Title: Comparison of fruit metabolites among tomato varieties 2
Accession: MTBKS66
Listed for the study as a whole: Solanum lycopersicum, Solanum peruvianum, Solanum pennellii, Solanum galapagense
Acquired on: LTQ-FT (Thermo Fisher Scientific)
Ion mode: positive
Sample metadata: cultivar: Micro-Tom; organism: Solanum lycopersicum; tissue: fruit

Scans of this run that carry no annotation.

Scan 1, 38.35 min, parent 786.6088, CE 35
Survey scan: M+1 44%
(368.101, 112)
(499.430, 134)
(504.198, 256)
(522.290, 134)
(524.342, 236)
(553.788, 1000)
(601.328, 508)
(624.360, 112)
(645.314, 135)
(729.701, 140)

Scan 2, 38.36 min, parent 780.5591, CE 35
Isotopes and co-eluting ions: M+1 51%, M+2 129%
(500.212, 1000)
(502.339, 851)
(518.230, 300)
(520.446, 936)
(597.565, 376)
(617.716, 595)
(697.273, 550)
(721.249, 247)
(747.347, 249)
(762.398, 781)

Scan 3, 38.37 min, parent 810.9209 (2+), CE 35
(666.078, 213)
(679.822, 578)
(680.453, 420)
(722.617, 232)
(736.298, 1000)
(737.047, 838)
(788.066, 311)
(793.245, 187)
(1164.507, 323)
(1165.512, 169)

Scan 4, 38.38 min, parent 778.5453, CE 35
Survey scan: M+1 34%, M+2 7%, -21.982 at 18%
(467.216, 233)
(500.348, 1000)
(518.274, 454)
(595.256, 199)
(616.362, 301)
(678.255, 241)
(700.586, 184)
(706.640, 193)
(742.432, 161)
(760.481, 401)

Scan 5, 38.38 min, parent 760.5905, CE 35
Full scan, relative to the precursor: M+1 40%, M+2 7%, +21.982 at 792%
(478.560, 619)
(495.813, 172)
(496.495, 499)
(504.329, 1000)
(536.221, 198)
(575.558, 887)
(577.393, 322)
(619.388, 180)
(671.878, 265)
(742.170, 697)

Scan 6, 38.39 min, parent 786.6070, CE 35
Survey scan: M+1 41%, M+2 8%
(502.400, 327)
(504.437, 538)
(507.781, 132)
(522.411, 330)
(553.357, 1000)
(554.017, 302)
(600.963, 201)
(603.606, 143)
(645.482, 151)
(768.330, 435)

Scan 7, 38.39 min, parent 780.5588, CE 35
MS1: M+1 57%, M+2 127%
(244.215, 257)
(500.437, 1000)
(502.400, 229)
(520.502, 671)
(549.606, 278)
(557.154, 265)
(572.516, 515)
(585.902, 309)
(634.390, 437)
(682.516, 245)

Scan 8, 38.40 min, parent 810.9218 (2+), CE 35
(666.074, 127)
(680.036, 457)
(722.559, 115)
(736.537, 1000)
(737.385, 95)
(787.884, 118)
(788.607, 89)
(1164.521, 186)
(1165.582, 83)
(1221.390, 87)

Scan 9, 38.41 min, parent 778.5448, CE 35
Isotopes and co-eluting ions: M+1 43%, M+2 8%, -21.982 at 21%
(467.365, 193)
(468.403, 390)
(500.291, 1000)
(518.472, 321)
(551.173, 160)
(580.215, 178)
(637.497, 137)
(657.546, 120)
(717.613, 141)
(760.334, 214)

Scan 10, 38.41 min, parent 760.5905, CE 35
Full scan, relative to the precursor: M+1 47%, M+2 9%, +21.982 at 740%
(478.571, 176)
(496.295, 329)
(504.471, 231)
(522.359, 302)
(575.489, 1000)
(644.330, 130)
(662.611, 219)
(738.657, 139)
(742.169, 239)
(749.158, 253)

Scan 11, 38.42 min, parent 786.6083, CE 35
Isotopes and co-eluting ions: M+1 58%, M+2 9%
(502.395, 513)
(504.458, 1000)
(522.412, 685)
(524.429, 374)
(553.750, 905)
(563.970, 462)
(575.154, 344)
(601.446, 277)
(645.815, 445)
(688.516, 336)

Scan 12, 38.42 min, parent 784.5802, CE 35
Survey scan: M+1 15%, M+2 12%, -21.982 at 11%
(503.487, 349)
(504.351, 489)
(520.125, 449)
(521.373, 342)
(547.818, 389)
(553.469, 909)
(554.181, 543)
(599.159, 663)
(643.352, 1000)
(767.263, 480)
